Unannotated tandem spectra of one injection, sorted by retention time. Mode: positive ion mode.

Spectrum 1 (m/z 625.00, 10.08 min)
371.162 (I=1000)  547.382 (I=889)  527.262 (I=606)  227.201 (I=420)  325.179 (I=388)
591.408 (I=386)  279.094 (I=383)  201.047 (I=348)  503.356 (I=314)  365.146 (I=256)
429.317 (I=253)  98.961 (I=232)  548.384 (I=219)  517.371 (I=215)  473.344 (I=199)
84.960 (I=189)  443.206 (I=187)  615.315 (I=185)

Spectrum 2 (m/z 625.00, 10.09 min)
371.163 (I=1000)  547.382 (I=742)  527.262 (I=653)  591.408 (I=596)  227.201 (I=363)
201.048 (I=354)  279.094 (I=334)  429.316 (I=287)  365.146 (I=248)  98.962 (I=239)
517.372 (I=234)  443.207 (I=233)  327.230 (I=205)  84.960 (I=196)  325.179 (I=194)
503.356 (I=192)  548.386 (I=189)  453.275 (I=187)

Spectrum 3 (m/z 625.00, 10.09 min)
371.162 (I=1000)  527.262 (I=722)  591.408 (I=663)  547.381 (I=594)  279.094 (I=350)
201.047 (I=333)  227.201 (I=312)  98.962 (I=266)  443.206 (I=257)  429.316 (I=245)
365.145 (I=232)  327.230 (I=218)  517.371 (I=218)  528.268 (I=205)  84.960 (I=201)
592.412 (I=187)  453.275 (I=177)  473.345 (I=176)

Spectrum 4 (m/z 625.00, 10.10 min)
371.162 (I=1000)  527.261 (I=880)  591.408 (I=814)  547.381 (I=437)  279.094 (I=388)
201.047 (I=374)  443.205 (I=310)  429.318 (I=272)  365.146 (I=271)  327.230 (I=266)
227.201 (I=245)  528.266 (I=236)  98.962 (I=231)  517.372 (I=221)  561.397 (I=201)
592.411 (I=198)  372.166 (I=186)  341.267 (I=179)

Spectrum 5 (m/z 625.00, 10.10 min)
371.163 (I=1000)  527.262 (I=959)  591.408 (I=744)  443.207 (I=377)  279.094 (I=370)
201.046 (I=330)  547.383 (I=298)  365.147 (I=286)  98.962 (I=273)  528.265 (I=269)
429.319 (I=251)  327.231 (I=224)  561.397 (I=213)  592.411 (I=212)  84.960 (I=197)
517.371 (I=195)  341.266 (I=192)  227.201 (I=174)

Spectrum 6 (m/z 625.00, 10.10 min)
527.262 (I=1000)  371.163 (I=936)  591.408 (I=600)  443.205 (I=384)  201.047 (I=357)
279.094 (I=321)  528.265 (I=279)  98.962 (I=238)  429.319 (I=235)  365.146 (I=230)
561.398 (I=213)  517.370 (I=202)  84.960 (I=195)  341.266 (I=195)  547.383 (I=179)
473.345 (I=175)  100.077 (I=165)  372.167 (I=160)

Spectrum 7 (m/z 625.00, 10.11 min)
527.261 (I=1000)  371.162 (I=788)  443.208 (I=444)  591.407 (I=380)  279.094 (I=335)
201.047 (I=289)  528.265 (I=278)  365.146 (I=246)  98.962 (I=241)  561.396 (I=200)
473.344 (I=198)  429.318 (I=186)  341.266 (I=179)  84.960 (I=175)  605.422 (I=172)
372.168 (I=143)  100.076 (I=140)  517.370 (I=135)

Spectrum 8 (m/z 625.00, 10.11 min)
527.261 (I=1000)  371.162 (I=769)  443.207 (I=439)  279.093 (I=337)  201.047 (I=297)
528.266 (I=261)  591.406 (I=247)  98.961 (I=228)  341.266 (I=226)  473.344 (I=205)
365.145 (I=202)  429.318 (I=193)  561.396 (I=188)  605.422 (I=175)  84.960 (I=171)
517.370 (I=137)  100.076 (I=130)  372.165 (I=123)

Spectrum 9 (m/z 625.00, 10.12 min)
527.262 (I=1000)  371.163 (I=850)  443.208 (I=498)  279.094 (I=331)  201.047 (I=326)
528.264 (I=254)  98.962 (I=235)  473.345 (I=232)  341.268 (I=228)  365.146 (I=218)
605.423 (I=193)  84.960 (I=185)  591.406 (I=185)  561.397 (I=184)  517.372 (I=172)
429.318 (I=171)  372.168 (I=166)  100.076 (I=163)

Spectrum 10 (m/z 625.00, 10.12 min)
527.262 (I=1000)  371.163 (I=924)  443.207 (I=439)  279.094 (I=350)  201.047 (I=344)
341.267 (I=268)  98.962 (I=264)  528.267 (I=259)  365.146 (I=249)  473.344 (I=249)
561.397 (I=230)  605.424 (I=224)  84.960 (I=220)  517.371 (I=194)  429.319 (I=188)
372.167 (I=160)  375.250 (I=155)  100.077 (I=152)

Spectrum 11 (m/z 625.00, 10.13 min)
527.262 (I=1000)  371.163 (I=932)  443.207 (I=448)  201.046 (I=390)  279.094 (I=348)
341.266 (I=303)  605.426 (I=285)  98.962 (I=279)  473.344 (I=277)  528.266 (I=259)
365.146 (I=255)  375.250 (I=241)  84.960 (I=217)  429.318 (I=209)  517.370 (I=206)
561.399 (I=199)  100.076 (I=196)  372.167 (I=196)

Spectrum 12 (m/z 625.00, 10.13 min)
371.163 (I=1000)  527.261 (I=914)  279.094 (I=440)  443.205 (I=406)  201.046 (I=392)
375.251 (I=315)  98.962 (I=306)  341.266 (I=276)  473.344 (I=269)  365.146 (I=267)
605.423 (I=255)  517.370 (I=226)  84.960 (I=223)  528.264 (I=211)  561.399 (I=200)
429.319 (I=171)  100.075 (I=166)  372.165 (I=161)

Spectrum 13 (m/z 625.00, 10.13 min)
371.163 (I=1000)  527.261 (I=865)  201.047 (I=371)  279.095 (I=371)  375.251 (I=346)
443.206 (I=324)  98.962 (I=320)  365.146 (I=274)  517.371 (I=264)  473.344 (I=242)
341.267 (I=237)  84.960 (I=225)  528.264 (I=209)  605.423 (I=204)  561.395 (I=176)
429.318 (I=175)  100.076 (I=168)  327.230 (I=160)

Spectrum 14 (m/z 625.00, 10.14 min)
371.163 (I=1000)  527.261 (I=813)  375.251 (I=413)  201.047 (I=360)  279.094 (I=346)
443.207 (I=285)  365.146 (I=283)  98.962 (I=252)  517.370 (I=247)  473.344 (I=228)
341.265 (I=228)  528.265 (I=228)  84.960 (I=227)  605.422 (I=214)  100.076 (I=178)
561.396 (I=163)  419.277 (I=159)  372.167 (I=159)

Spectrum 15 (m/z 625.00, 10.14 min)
371.162 (I=1000)  527.261 (I=746)  375.250 (I=456)  201.047 (I=375)  279.094 (I=374)
98.962 (I=310)  365.146 (I=271)  84.960 (I=244)  517.371 (I=236)  341.267 (I=228)
473.345 (I=210)  561.396 (I=208)  100.076 (I=201)  528.266 (I=198)  605.422 (I=193)
443.205 (I=159)  372.167 (I=156)  419.277 (I=140)

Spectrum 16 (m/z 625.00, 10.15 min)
371.163 (I=1000)  527.262 (I=756)  375.250 (I=469)  201.047 (I=344)  279.094 (I=338)
98.962 (I=273)  365.146 (I=266)  517.372 (I=226)  561.397 (I=211)  341.265 (I=195)
528.267 (I=195)  84.960 (I=193)  605.424 (I=188)  473.345 (I=182)  372.166 (I=163)
100.076 (I=150)  319.223 (I=145)  443.206 (I=138)

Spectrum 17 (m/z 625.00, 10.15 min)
371.163 (I=1000)  527.262 (I=734)  375.251 (I=540)  279.094 (I=422)  201.047 (I=396)
98.962 (I=324)  365.146 (I=276)  605.423 (I=229)  561.397 (I=227)  517.371 (I=214)
84.960 (I=209)  473.344 (I=201)  341.265 (I=200)  528.266 (I=179)  100.076 (I=172)
372.166 (I=156)  481.328 (I=152)  419.276 (I=143)

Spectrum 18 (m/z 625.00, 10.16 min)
371.164 (I=1000)  527.262 (I=652)  375.250 (I=502)  279.094 (I=394)  201.047 (I=342)
98.962 (I=306)  365.145 (I=279)  561.398 (I=241)  517.371 (I=229)  605.423 (I=216)
84.960 (I=199)  100.076 (I=199)  528.265 (I=179)  419.277 (I=176)  341.266 (I=173)
463.303 (I=166)  473.344 (I=162)  133.088 (I=160)

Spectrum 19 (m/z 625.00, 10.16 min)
371.163 (I=1000)  527.260 (I=602)  375.251 (I=522)  279.094 (I=402)  201.047 (I=344)
98.962 (I=329)  365.146 (I=274)  561.396 (I=251)  419.276 (I=229)  84.960 (I=220)
605.423 (I=218)  517.371 (I=209)  463.302 (I=195)  341.266 (I=182)  473.343 (I=170)
100.076 (I=165)  372.166 (I=159)  528.266 (I=153)

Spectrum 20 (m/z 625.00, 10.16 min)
371.163 (I=1000)  527.261 (I=508)  375.251 (I=461)  279.094 (I=374)  201.046 (I=343)
419.277 (I=313)  98.962 (I=298)  365.146 (I=273)  561.399 (I=261)  605.423 (I=258)
84.960 (I=232)  100.076 (I=224)  615.317 (I=184)  517.371 (I=180)  463.300 (I=178)
341.267 (I=174)  481.328 (I=158)  473.347 (I=152)

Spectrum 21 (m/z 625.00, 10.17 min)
371.163 (I=1000)  527.262 (I=521)  375.251 (I=475)  419.277 (I=458)  279.094 (I=433)
98.962 (I=374)  201.046 (I=373)  605.423 (I=275)  365.147 (I=260)  561.396 (I=257)
84.960 (I=237)  463.302 (I=210)  100.076 (I=208)  615.314 (I=206)  517.372 (I=199)
481.328 (I=183)  341.267 (I=179)  372.167 (I=178)

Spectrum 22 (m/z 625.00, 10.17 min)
371.163 (I=1000)  419.277 (I=606)  527.261 (I=488)  375.250 (I=417)  201.047 (I=392)
279.094 (I=388)  98.962 (I=345)  365.145 (I=283)  615.315 (I=273)  561.397 (I=270)
605.422 (I=269)  507.328 (I=245)  84.960 (I=242)  463.303 (I=241)  481.329 (I=214)
100.076 (I=211)  517.371 (I=209)  341.267 (I=192)

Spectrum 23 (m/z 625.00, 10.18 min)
371.163 (I=1000)  419.276 (I=884)  527.262 (I=601)  201.047 (I=525)  279.094 (I=509)
98.962 (I=455)  375.251 (I=436)  615.315 (I=340)  605.423 (I=321)  365.147 (I=297)
463.301 (I=292)  84.960 (I=289)  561.397 (I=272)  507.329 (I=258)  481.329 (I=244)
100.076 (I=240)  517.371 (I=235)  341.266 (I=205)

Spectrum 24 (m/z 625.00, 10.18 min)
419.277 (I=1000)  371.164 (I=980)  527.261 (I=763)  201.047 (I=522)  279.093 (I=499)
615.315 (I=423)  98.962 (I=419)  463.302 (I=368)  605.424 (I=358)  375.251 (I=328)
507.328 (I=324)  84.960 (I=305)  561.397 (I=272)  481.329 (I=264)  551.352 (I=243)
517.370 (I=238)  100.076 (I=233)  365.146 (I=226)

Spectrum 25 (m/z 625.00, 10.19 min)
419.277 (I=1000)  527.262 (I=860)  371.163 (I=777)  279.094 (I=518)  201.047 (I=481)
98.962 (I=430)  615.313 (I=411)  463.303 (I=395)  507.330 (I=375)  551.356 (I=316)
605.423 (I=311)  84.960 (I=308)  375.251 (I=262)  481.327 (I=262)  443.242 (I=260)
561.396 (I=231)  100.076 (I=223)  365.146 (I=215)

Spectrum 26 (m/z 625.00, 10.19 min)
419.277 (I=1000)  527.262 (I=949)  371.163 (I=666)  201.047 (I=461)  279.093 (I=454)
98.962 (I=401)  463.303 (I=401)  507.329 (I=354)  615.314 (I=340)  551.354 (I=293)
84.960 (I=283)  481.331 (I=259)  528.266 (I=246)  100.076 (I=240)  420.280 (I=239)
561.397 (I=223)  605.421 (I=222)  355.281 (I=200)

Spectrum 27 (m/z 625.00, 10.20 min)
527.261 (I=1000)  419.276 (I=963)  463.303 (I=637)  371.163 (I=576)  201.047 (I=515)
279.094 (I=507)  507.328 (I=403)  98.962 (I=399)  615.313 (I=323)  551.354 (I=319)
84.960 (I=302)  528.267 (I=265)  605.424 (I=257)  481.329 (I=246)  420.283 (I=246)
595.381 (I=230)  100.076 (I=212)  443.241 (I=208)

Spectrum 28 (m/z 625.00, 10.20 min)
419.278 (I=1000)  527.262 (I=927)  463.304 (I=820)  371.165 (I=507)  279.094 (I=495)
201.047 (I=456)  98.962 (I=443)  507.329 (I=363)  551.355 (I=304)  615.313 (I=290)
595.383 (I=288)  605.423 (I=250)  84.960 (I=248)  528.267 (I=239)  420.281 (I=232)
481.329 (I=221)  100.077 (I=210)  319.225 (I=194)

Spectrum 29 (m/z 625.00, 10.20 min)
463.302 (I=1000)  419.276 (I=976)  527.261 (I=779)  279.094 (I=520)  371.166 (I=487)
201.047 (I=434)  98.962 (I=396)  551.356 (I=383)  507.328 (I=377)  595.382 (I=326)
615.315 (I=272)  481.329 (I=271)  464.307 (I=268)  84.960 (I=257)  605.424 (I=239)
100.076 (I=224)  319.223 (I=202)  420.279 (I=202)

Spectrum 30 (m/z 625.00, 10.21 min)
463.302 (I=1000)  419.277 (I=730)  527.262 (I=502)  201.047 (I=399)  279.093 (I=370)
507.328 (I=357)  371.166 (I=344)  98.962 (I=335)  551.354 (I=307)  595.382 (I=297)
464.307 (I=261)  481.328 (I=244)  84.960 (I=235)  100.077 (I=218)  615.315 (I=210)
605.422 (I=162)  420.281 (I=155)  133.086 (I=140)

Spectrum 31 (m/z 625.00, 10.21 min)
463.302 (I=1000)  419.277 (I=523)  507.328 (I=427)  527.262 (I=394)  279.094 (I=350)
201.047 (I=329)  371.169 (I=324)  595.381 (I=316)  551.354 (I=309)  98.962 (I=271)
464.306 (I=264)  481.329 (I=206)  84.959 (I=206)  100.076 (I=165)  615.314 (I=152)
605.423 (I=147)  319.223 (I=138)  443.243 (I=135)

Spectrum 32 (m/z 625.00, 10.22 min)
463.303 (I=1000)  507.329 (I=620)  419.277 (I=424)  201.047 (I=364)  279.094 (I=328)
527.263 (I=305)  551.355 (I=302)  595.382 (I=302)  98.962 (I=279)  464.307 (I=239)
371.167 (I=225)  481.329 (I=203)  84.960 (I=193)  467.205 (I=158)  615.316 (I=157)
100.076 (I=146)  508.334 (I=145)  319.224 (I=131)

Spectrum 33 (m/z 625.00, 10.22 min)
463.302 (I=1000)  507.328 (I=724)  551.355 (I=338)  279.094 (I=336)  201.047 (I=329)
419.278 (I=328)  595.381 (I=319)  527.262 (I=266)  98.962 (I=264)  464.306 (I=233)
467.206 (I=218)  481.328 (I=213)  371.167 (I=212)  508.333 (I=198)  388.394 (I=198)
100.076 (I=167)  84.960 (I=163)  319.224 (I=141)

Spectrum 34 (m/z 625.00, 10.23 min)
463.303 (I=1000)  507.328 (I=830)  551.354 (I=376)  388.394 (I=344)  279.094 (I=327)
595.380 (I=294)  201.047 (I=274)  467.206 (I=247)  527.262 (I=233)  419.277 (I=232)
98.962 (I=223)  464.305 (I=221)  481.328 (I=218)  508.334 (I=201)  84.960 (I=167)
327.229 (I=131)  371.166 (I=130)  100.076 (I=130)

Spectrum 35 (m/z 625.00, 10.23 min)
507.329 (I=1000)  463.303 (I=901)  551.355 (I=496)  388.394 (I=453)  467.204 (I=355)
595.381 (I=305)  279.094 (I=269)  98.962 (I=261)  508.334 (I=260)  201.047 (I=251)
527.262 (I=213)  481.327 (I=206)  464.306 (I=202)  419.277 (I=185)  84.960 (I=154)
100.076 (I=140)  552.357 (I=132)  389.398 (I=131)

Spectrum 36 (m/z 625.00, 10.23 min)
507.329 (I=1000)  463.302 (I=795)  551.355 (I=603)  388.394 (I=473)  467.205 (I=413)
595.381 (I=332)  279.094 (I=291)  201.047 (I=237)  98.962 (I=228)  508.332 (I=227)
464.307 (I=192)  527.261 (I=179)  481.329 (I=175)  552.358 (I=161)  419.277 (I=148)
389.397 (I=142)  84.960 (I=133)  296.332 (I=128)

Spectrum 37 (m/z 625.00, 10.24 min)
507.329 (I=1000)  551.354 (I=677)  463.302 (I=667)  467.205 (I=470)  388.394 (I=419)
595.381 (I=412)  508.332 (I=254)  279.094 (I=249)  201.047 (I=222)  98.962 (I=212)
552.358 (I=181)  481.329 (I=161)  527.263 (I=147)  464.305 (I=142)  84.960 (I=124)
133.086 (I=114)  100.076 (I=112)  596.384 (I=110)

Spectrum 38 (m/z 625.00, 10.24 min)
507.329 (I=1000)  551.354 (I=809)  463.302 (I=537)  467.205 (I=537)  595.381 (I=482)
388.393 (I=325)  279.094 (I=251)  508.333 (I=242)  201.046 (I=225)  552.359 (I=218)
98.962 (I=199)  481.328 (I=175)  596.385 (I=141)  133.086 (I=127)  464.306 (I=121)
84.960 (I=119)  419.278 (I=107)  527.262 (I=100)

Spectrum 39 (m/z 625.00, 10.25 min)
507.328 (I=1000)  551.355 (I=920)  595.382 (I=639)  467.205 (I=577)  463.301 (I=420)
552.359 (I=266)  201.047 (I=249)  279.094 (I=249)  508.333 (I=237)  388.394 (I=226)
98.962 (I=182)  481.329 (I=179)  596.385 (I=176)  133.087 (I=130)  84.960 (I=126)
291.234 (I=102)  100.076 (I=99)  468.209 (I=97)

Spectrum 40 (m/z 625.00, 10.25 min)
551.355 (I=1000)  507.328 (I=947)  595.381 (I=778)  467.205 (I=618)  463.301 (I=331)
552.359 (I=294)  508.333 (I=235)  596.385 (I=234)  279.094 (I=202)  201.046 (I=185)
98.961 (I=184)  481.330 (I=156)  133.086 (I=142)  388.395 (I=141)  468.208 (I=117)
84.960 (I=108)  291.233 (I=107)  598.552 (I=96)

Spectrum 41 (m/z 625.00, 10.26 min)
551.355 (I=1000)  595.380 (I=839)  507.328 (I=824)  467.205 (I=597)  552.358 (I=273)
463.300 (I=261)  596.384 (I=253)  201.047 (I=215)  508.333 (I=213)  279.093 (I=195)
98.961 (I=166)  481.329 (I=149)  133.086 (I=144)  468.209 (I=112)  327.232 (I=110)
291.234 (I=103)  371.163 (I=89)  100.076 (I=88)

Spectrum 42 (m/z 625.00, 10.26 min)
551.354 (I=1000)  595.381 (I=962)  507.328 (I=801)  467.205 (I=607)  596.384 (I=301)
552.358 (I=276)  201.047 (I=215)  279.094 (I=213)  508.333 (I=191)  463.300 (I=191)
133.086 (I=162)  481.329 (I=162)  98.962 (I=159)  291.233 (I=127)  468.209 (I=118)
371.163 (I=116)  327.229 (I=109)  100.075 (I=99)

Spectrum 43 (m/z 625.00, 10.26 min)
595.381 (I=1000)  551.355 (I=941)  507.327 (I=598)  467.205 (I=563)  596.385 (I=318)
552.359 (I=279)  279.094 (I=179)  463.296 (I=175)  133.086 (I=173)  508.333 (I=167)
201.047 (I=164)  98.962 (I=154)  481.328 (I=154)  371.163 (I=147)  291.232 (I=127)
468.207 (I=106)  327.228 (I=101)  527.262 (I=99)

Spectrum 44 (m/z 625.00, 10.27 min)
595.381 (I=1000)  551.354 (I=914)  467.205 (I=519)  507.326 (I=445)  596.383 (I=302)
552.358 (I=248)  279.094 (I=198)  133.086 (I=173)  201.046 (I=173)  371.163 (I=147)
98.962 (I=145)  481.328 (I=140)  291.233 (I=135)  508.331 (I=118)  527.262 (I=103)
468.208 (I=96)  327.230 (I=95)  482.319 (I=95)

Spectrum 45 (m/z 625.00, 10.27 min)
595.381 (I=1000)  551.354 (I=778)  467.205 (I=491)  507.325 (I=382)  596.385 (I=325)
552.357 (I=210)  371.163 (I=195)  133.086 (I=183)  279.094 (I=165)  201.046 (I=154)
291.233 (I=149)  481.328 (I=149)  98.962 (I=134)  527.262 (I=117)  463.299 (I=114)
482.319 (I=98)  468.208 (I=96)  177.112 (I=92)

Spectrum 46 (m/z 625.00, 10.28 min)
595.381 (I=1000)  551.354 (I=691)  467.205 (I=439)  507.324 (I=313)  596.384 (I=308)
371.163 (I=229)  133.087 (I=220)  552.358 (I=193)  201.047 (I=174)  291.233 (I=169)
481.328 (I=169)  279.094 (I=165)  98.962 (I=140)  527.262 (I=131)  482.321 (I=116)
177.113 (I=97)  463.302 (I=94)  611.355 (I=87)

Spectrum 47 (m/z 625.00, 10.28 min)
595.381 (I=1000)  551.353 (I=615)  467.205 (I=444)  596.384 (I=299)  371.163 (I=298)
507.321 (I=284)  133.086 (I=242)  279.094 (I=190)  291.232 (I=190)  481.329 (I=180)
201.046 (I=179)  463.283 (I=175)  300.196 (I=164)  552.359 (I=156)  98.962 (I=145)
527.263 (I=138)  482.321 (I=127)  177.113 (I=126)

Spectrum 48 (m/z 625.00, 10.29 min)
595.381 (I=1000)  551.352 (I=570)  300.196 (I=476)  467.206 (I=406)  371.163 (I=380)
507.319 (I=330)  596.383 (I=314)  133.086 (I=271)  481.329 (I=220)  279.094 (I=209)
291.233 (I=204)  463.281 (I=194)  201.047 (I=192)  485.290 (I=169)  98.962 (I=161)
177.113 (I=151)  482.319 (I=149)  552.358 (I=139)

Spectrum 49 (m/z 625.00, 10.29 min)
300.196 (I=1000)  595.380 (I=995)  551.349 (I=519)  371.162 (I=500)  467.205 (I=390)
507.316 (I=385)  133.086 (I=337)  596.383 (I=281)  463.282 (I=280)  481.330 (I=272)
279.093 (I=253)  201.046 (I=247)  291.232 (I=246)  485.291 (I=234)  301.199 (I=195)
98.962 (I=193)  529.316 (I=191)  177.112 (I=180)

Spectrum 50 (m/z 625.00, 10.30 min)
300.196 (I=1000)  595.379 (I=490)  371.163 (I=307)  551.347 (I=294)  507.309 (I=238)
133.087 (I=208)  301.200 (I=206)  467.205 (I=188)  463.279 (I=176)  481.329 (I=176)
485.290 (I=171)  358.239 (I=155)  596.383 (I=147)  529.315 (I=147)  279.094 (I=146)
201.047 (I=142)  291.232 (I=140)  441.264 (I=127)

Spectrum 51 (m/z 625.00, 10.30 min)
300.196 (I=1000)  595.377 (I=268)  371.163 (I=230)  301.199 (I=203)  551.344 (I=201)
485.290 (I=152)  507.306 (I=151)  133.087 (I=140)  463.278 (I=133)  481.329 (I=129)
358.238 (I=126)  529.315 (I=121)  279.094 (I=103)  201.047 (I=94)  441.265 (I=91)
467.206 (I=90)  573.343 (I=87)  291.232 (I=85)

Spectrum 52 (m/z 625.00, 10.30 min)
300.196 (I=1000)  371.163 (I=206)  301.200 (I=198)  595.374 (I=193)  551.340 (I=165)
507.307 (I=155)  340.394 (I=135)  485.289 (I=132)  358.238 (I=130)  463.279 (I=123)
529.316 (I=117)  481.329 (I=116)  133.087 (I=107)  441.263 (I=84)  279.093 (I=81)
573.344 (I=80)  201.047 (I=76)  529.818 (I=69)

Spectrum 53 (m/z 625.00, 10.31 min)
300.196 (I=1000)  301.199 (I=196)  371.163 (I=189)  340.394 (I=175)  595.371 (I=157)
507.306 (I=153)  551.337 (I=152)  485.290 (I=131)  529.315 (I=122)  481.329 (I=121)
358.238 (I=120)  463.278 (I=119)  133.086 (I=92)  573.342 (I=88)  441.263 (I=80)
201.046 (I=74)  279.094 (I=74)  507.804 (I=68)

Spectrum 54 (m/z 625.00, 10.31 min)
300.196 (I=1000)  340.394 (I=218)  301.200 (I=205)  371.163 (I=188)  507.306 (I=172)
551.336 (I=165)  595.367 (I=154)  485.290 (I=145)  481.328 (I=129)  529.316 (I=128)
463.279 (I=120)  358.238 (I=120)  573.344 (I=105)  133.086 (I=83)  279.094 (I=80)
507.806 (I=76)  529.818 (I=75)  441.264 (I=75)

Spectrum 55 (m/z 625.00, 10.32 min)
300.196 (I=1000)  340.394 (I=390)  371.163 (I=287)  551.334 (I=255)  507.305 (I=253)
481.328 (I=244)  529.316 (I=239)  485.291 (I=224)  595.366 (I=224)  301.200 (I=216)
573.343 (I=185)  463.279 (I=180)  279.094 (I=162)  201.047 (I=150)  507.804 (I=121)
482.325 (I=118)  358.237 (I=116)  529.818 (I=115)

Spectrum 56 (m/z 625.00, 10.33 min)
300.197 (I=1000)  340.394 (I=546)  371.163 (I=394)  507.306 (I=393)  481.329 (I=375)
551.334 (I=371)  529.317 (I=329)  595.365 (I=305)  573.343 (I=279)  485.289 (I=275)
463.279 (I=269)  301.200 (I=186)  482.326 (I=181)  529.817 (I=178)  201.046 (I=176)
279.095 (I=173)  507.805 (I=161)  98.962 (I=159)

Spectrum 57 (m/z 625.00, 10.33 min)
300.196 (I=1000)  340.394 (I=800)  371.163 (I=681)  481.328 (I=627)  551.333 (I=533)
507.305 (I=508)  529.316 (I=465)  595.362 (I=423)  485.290 (I=409)  573.342 (I=358)
463.278 (I=310)  201.047 (I=305)  279.093 (I=296)  98.962 (I=288)  487.232 (I=247)
438.287 (I=246)  529.818 (I=237)  482.327 (I=232)

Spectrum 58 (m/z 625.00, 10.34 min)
340.394 (I=1000)  371.163 (I=868)  300.196 (I=844)  481.329 (I=844)  507.307 (I=731)
551.332 (I=681)  529.317 (I=588)  595.365 (I=575)  279.094 (I=528)  376.319 (I=479)
201.047 (I=476)  463.282 (I=476)  573.343 (I=467)  485.291 (I=454)  487.234 (I=450)
98.962 (I=448)  482.325 (I=368)  341.268 (I=350)

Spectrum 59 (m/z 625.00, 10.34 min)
340.394 (I=1000)  371.163 (I=890)  481.329 (I=858)  376.319 (I=667)  507.306 (I=625)
595.366 (I=605)  487.232 (I=594)  201.047 (I=572)  279.094 (I=561)  529.318 (I=560)
551.333 (I=557)  300.197 (I=549)  98.962 (I=526)  438.287 (I=487)  485.290 (I=452)
573.342 (I=450)  479.265 (I=431)  385.294 (I=427)

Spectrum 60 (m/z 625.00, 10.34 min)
340.395 (I=1000)  371.164 (I=927)  376.319 (I=870)  487.232 (I=788)  479.263 (I=764)
481.329 (I=733)  279.094 (I=708)  438.288 (I=651)  201.046 (I=647)  551.333 (I=604)
507.309 (I=603)  98.962 (I=598)  385.292 (I=597)  529.316 (I=493)  341.267 (I=453)
595.362 (I=443)  355.283 (I=424)  485.290 (I=389)

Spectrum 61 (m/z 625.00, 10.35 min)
479.262 (I=1000)  340.394 (I=790)  371.163 (I=786)  487.232 (I=775)  385.292 (I=697)
376.319 (I=691)  438.286 (I=663)  201.047 (I=636)  98.962 (I=629)  279.093 (I=622)
551.336 (I=529)  507.313 (I=453)  481.329 (I=432)  355.282 (I=421)  341.267 (I=399)
485.291 (I=363)  529.316 (I=347)  438.788 (I=321)

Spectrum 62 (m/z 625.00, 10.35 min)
479.264 (I=1000)  385.292 (I=663)  487.232 (I=648)  371.163 (I=591)  201.047 (I=570)
438.287 (I=569)  279.094 (I=527)  340.395 (I=510)  98.962 (I=477)  376.319 (I=417)
341.266 (I=318)  355.283 (I=288)  595.369 (I=288)  438.789 (I=283)  551.335 (I=277)
100.077 (I=264)  480.267 (I=264)  318.163 (I=254)

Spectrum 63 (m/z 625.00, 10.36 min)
479.265 (I=1000)  98.962 (I=718)  385.293 (I=714)  84.960 (I=590)  438.288 (I=553)
279.094 (I=476)  201.047 (I=460)  487.232 (I=452)  69.994 (I=430)  100.076 (I=421)
340.395 (I=372)  371.164 (I=354)  438.791 (I=296)  341.268 (I=288)  376.320 (I=279)
551.340 (I=270)  480.268 (I=257)  124.965 (I=246)

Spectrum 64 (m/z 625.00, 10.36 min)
479.263 (I=1000)  385.293 (I=921)  487.232 (I=534)  438.286 (I=514)  279.094 (I=421)
201.047 (I=412)  98.962 (I=391)  371.165 (I=357)  551.348 (I=293)  340.394 (I=291)
341.267 (I=282)  318.162 (I=250)  480.266 (I=249)  438.788 (I=243)  507.323 (I=226)
355.283 (I=219)  399.271 (I=212)  100.076 (I=197)

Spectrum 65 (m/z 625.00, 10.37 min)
385.293 (I=1000)  479.263 (I=978)  438.287 (I=583)  487.231 (I=486)  279.094 (I=395)
201.048 (I=388)  98.962 (I=371)  341.268 (I=288)  371.164 (I=286)  438.789 (I=249)
340.394 (I=246)  480.265 (I=245)  318.163 (I=243)  595.376 (I=240)  399.273 (I=238)
551.354 (I=238)  100.077 (I=230)  507.326 (I=209)

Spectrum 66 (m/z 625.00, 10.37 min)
385.292 (I=1000)  479.263 (I=846)  438.286 (I=604)  487.231 (I=409)  201.046 (I=405)
279.094 (I=405)  98.962 (I=388)  341.267 (I=271)  438.789 (I=270)  371.163 (I=247)
318.164 (I=233)  355.283 (I=224)  100.077 (I=222)  551.353 (I=209)  480.266 (I=209)
386.296 (I=207)  340.394 (I=205)  595.381 (I=198)

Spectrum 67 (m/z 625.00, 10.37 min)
385.293 (I=1000)  479.263 (I=619)  438.287 (I=586)  487.232 (I=393)  98.962 (I=347)
201.047 (I=344)  279.095 (I=343)  438.789 (I=272)  595.381 (I=231)  551.352 (I=224)
341.267 (I=217)  355.283 (I=214)  100.076 (I=187)  386.297 (I=184)  340.394 (I=168)
371.164 (I=168)  84.960 (I=167)  429.318 (I=166)

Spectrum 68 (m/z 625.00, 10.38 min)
385.294 (I=1000)  98.962 (I=747)  438.289 (I=684)  84.960 (I=588)  479.264 (I=462)
100.076 (I=445)  279.095 (I=441)  69.994 (I=427)  201.048 (I=375)  429.321 (I=337)
487.234 (I=332)  438.790 (I=329)  355.284 (I=302)  100.958 (I=246)  341.267 (I=239)
386.299 (I=214)  595.384 (I=208)  124.964 (I=205)

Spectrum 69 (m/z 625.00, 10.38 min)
385.293 (I=1000)  438.287 (I=674)  429.319 (I=583)  479.263 (I=431)  201.047 (I=396)
98.962 (I=392)  279.094 (I=388)  355.283 (I=341)  487.232 (I=323)  438.788 (I=299)
376.320 (I=277)  595.380 (I=243)  341.268 (I=235)  84.960 (I=235)  386.296 (I=225)
100.076 (I=213)  551.354 (I=196)  371.165 (I=186)

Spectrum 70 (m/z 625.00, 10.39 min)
385.293 (I=1000)  429.319 (I=839)  438.287 (I=736)  279.095 (I=405)  98.962 (I=401)
201.047 (I=380)  355.282 (I=367)  438.789 (I=349)  479.264 (I=323)  376.319 (I=320)
487.232 (I=283)  443.300 (I=264)  84.960 (I=208)  100.077 (I=206)  341.267 (I=199)
595.379 (I=195)  430.321 (I=193)  399.309 (I=186)

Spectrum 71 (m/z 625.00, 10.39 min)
429.318 (I=1000)  385.292 (I=866)  438.287 (I=607)  279.095 (I=404)  201.047 (I=374)
98.962 (I=360)  355.281 (I=336)  376.319 (I=301)  443.300 (I=284)  438.788 (I=275)
430.321 (I=219)  100.076 (I=216)  84.961 (I=191)  479.264 (I=191)  386.298 (I=189)
487.230 (I=183)  399.307 (I=158)  595.378 (I=149)

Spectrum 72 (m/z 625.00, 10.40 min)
429.319 (I=1000)  385.293 (I=671)  438.287 (I=480)  279.094 (I=302)  201.047 (I=300)
98.962 (I=288)  355.283 (I=271)  443.299 (I=243)  376.319 (I=218)  438.788 (I=203)
430.322 (I=197)  84.960 (I=157)  100.076 (I=152)  386.296 (I=133)  479.265 (I=129)
595.382 (I=124)  487.233 (I=122)  473.346 (I=121)

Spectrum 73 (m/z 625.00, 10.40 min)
429.319 (I=1000)  385.292 (I=621)  438.287 (I=462)  98.961 (I=261)  279.094 (I=260)
201.047 (I=245)  443.300 (I=241)  355.281 (I=214)  473.344 (I=189)  438.789 (I=184)
430.321 (I=182)  84.960 (I=160)  376.319 (I=149)  100.076 (I=142)  595.376 (I=120)
311.255 (I=119)  386.295 (I=117)  399.308 (I=98)

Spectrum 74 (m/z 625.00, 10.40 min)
429.319 (I=1000)  385.292 (I=564)  438.288 (I=414)  473.345 (I=270)  279.094 (I=237)
98.962 (I=237)  430.322 (I=231)  201.047 (I=227)  443.301 (I=218)  355.283 (I=193)
438.789 (I=176)  100.077 (I=127)  84.960 (I=123)  399.308 (I=117)  376.319 (I=108)
386.297 (I=100)  595.380 (I=99)  311.255 (I=96)

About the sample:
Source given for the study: cover crops
Study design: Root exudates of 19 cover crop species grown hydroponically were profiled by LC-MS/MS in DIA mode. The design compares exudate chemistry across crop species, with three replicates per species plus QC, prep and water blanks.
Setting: hydroponic
Material: root exudate
Method: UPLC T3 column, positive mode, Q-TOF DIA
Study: CoverCrop RootExudates LCMS/MS DIA
